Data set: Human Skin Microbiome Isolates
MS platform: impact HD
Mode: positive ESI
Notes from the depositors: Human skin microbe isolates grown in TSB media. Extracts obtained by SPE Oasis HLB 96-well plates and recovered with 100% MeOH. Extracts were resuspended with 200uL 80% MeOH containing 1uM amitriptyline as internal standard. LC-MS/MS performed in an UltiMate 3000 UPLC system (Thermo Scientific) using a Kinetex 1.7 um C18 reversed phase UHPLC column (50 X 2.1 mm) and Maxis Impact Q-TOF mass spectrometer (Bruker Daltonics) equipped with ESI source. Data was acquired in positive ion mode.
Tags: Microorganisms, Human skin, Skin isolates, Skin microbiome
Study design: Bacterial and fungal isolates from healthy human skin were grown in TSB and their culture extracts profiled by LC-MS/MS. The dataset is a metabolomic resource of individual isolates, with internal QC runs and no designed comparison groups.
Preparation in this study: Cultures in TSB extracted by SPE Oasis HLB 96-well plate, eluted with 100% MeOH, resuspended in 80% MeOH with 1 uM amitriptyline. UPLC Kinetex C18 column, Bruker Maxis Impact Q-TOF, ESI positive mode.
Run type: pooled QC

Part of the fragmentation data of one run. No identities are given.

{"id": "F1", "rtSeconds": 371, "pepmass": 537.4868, "peak_mz": [357.0589, 356.0612, 355.0602, 300.0509, 299.0499, 285.9982, 284.9974, 225.0263, 224.0484, 223.0465], "rel": [25, 51, 100, 19, 43, 18, 59, 48, 18, 50]}

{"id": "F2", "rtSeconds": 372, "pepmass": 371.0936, "peak_mz": [300.0529, 299.0487, 286.9966, 285.9990, 284.9958, 283.0200, 281.0361, 268.9654, 266.9850, 73.0131], "rel": [15, 38, 15, 27, 100, 15, 17, 26, 58, 22]}

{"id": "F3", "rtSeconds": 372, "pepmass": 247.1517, "peak_mz": [189.0921, 172.0917, 165.0921, 154.0523, 148.0644, 125.0625, 124.0609, 120.0564, 107.0330, 98.0307], "rel": [6, 6, 13, 12, 22, 9, 100, 9, 17, 5]}

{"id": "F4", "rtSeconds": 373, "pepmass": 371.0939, "peak_mz": [299.0502, 286.9931, 285.9974, 284.9973, 283.0215, 281.0372, 268.9666, 267.9868, 266.9858, 149.0217], "rel": [30, 13, 22, 100, 11, 19, 21, 9, 39, 13]}

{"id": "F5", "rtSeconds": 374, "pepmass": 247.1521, "peak_mz": [165.0923, 154.0514, 148.0644, 125.0627, 124.0621, 121.0542, 120.0545, 107.0339, 98.0296, 83.0283], "rel": [10, 11, 31, 5, 100, 5, 23, 5, 5, 5]}

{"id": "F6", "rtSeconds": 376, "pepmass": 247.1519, "peak_mz": [172.0898, 165.0931, 154.0520, 153.0419, 148.0637, 125.0656, 124.0611, 120.0538, 107.0312, 70.0308], "rel": [4, 9, 7, 4, 25, 5, 100, 15, 4, 5]}

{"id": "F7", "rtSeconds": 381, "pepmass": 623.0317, "peak_mz": [623.0311, 558.0146, 540.0042, 477.9849, 475.9897, 455.9831, 415.9659, 413.9709, 393.9636, 331.9439], "rel": [88, 27, 100, 37, 22, 21, 13, 14, 23, 14]}

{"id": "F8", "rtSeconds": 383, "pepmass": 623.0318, "peak_mz": [623.0313, 558.0144, 540.0043, 477.9853, 475.9901, 455.9823, 415.9672, 413.9690, 393.9633, 331.9436], "rel": [96, 33, 100, 41, 23, 19, 16, 17, 23, 13]}

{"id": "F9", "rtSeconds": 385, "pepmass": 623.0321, "peak_mz": [623.0319, 558.0159, 540.0041, 477.9854, 475.9906, 455.9835, 415.9656, 413.9712, 393.9638, 331.9445], "rel": [83, 34, 100, 39, 24, 22, 16, 16, 23, 13]}

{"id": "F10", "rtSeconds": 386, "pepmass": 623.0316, "peak_mz": [623.0319, 558.0158, 540.0042, 477.9862, 475.9904, 455.9838, 415.9657, 413.9706, 393.9635, 331.9440], "rel": [95, 34, 100, 37, 21, 19, 13, 17, 23, 11]}

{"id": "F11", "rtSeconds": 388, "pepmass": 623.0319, "peak_mz": [623.0320, 558.0154, 540.0035, 477.9845, 475.9905, 455.9832, 415.9670, 413.9710, 393.9641, 331.9434], "rel": [94, 36, 100, 38, 21, 21, 14, 15, 24, 13]}

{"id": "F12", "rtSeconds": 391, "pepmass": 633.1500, "peak_mz": [633.1495, 358.0570, 357.0563, 355.0657, 223.0502], "rel": [100, 2, 3, 2, 1]}
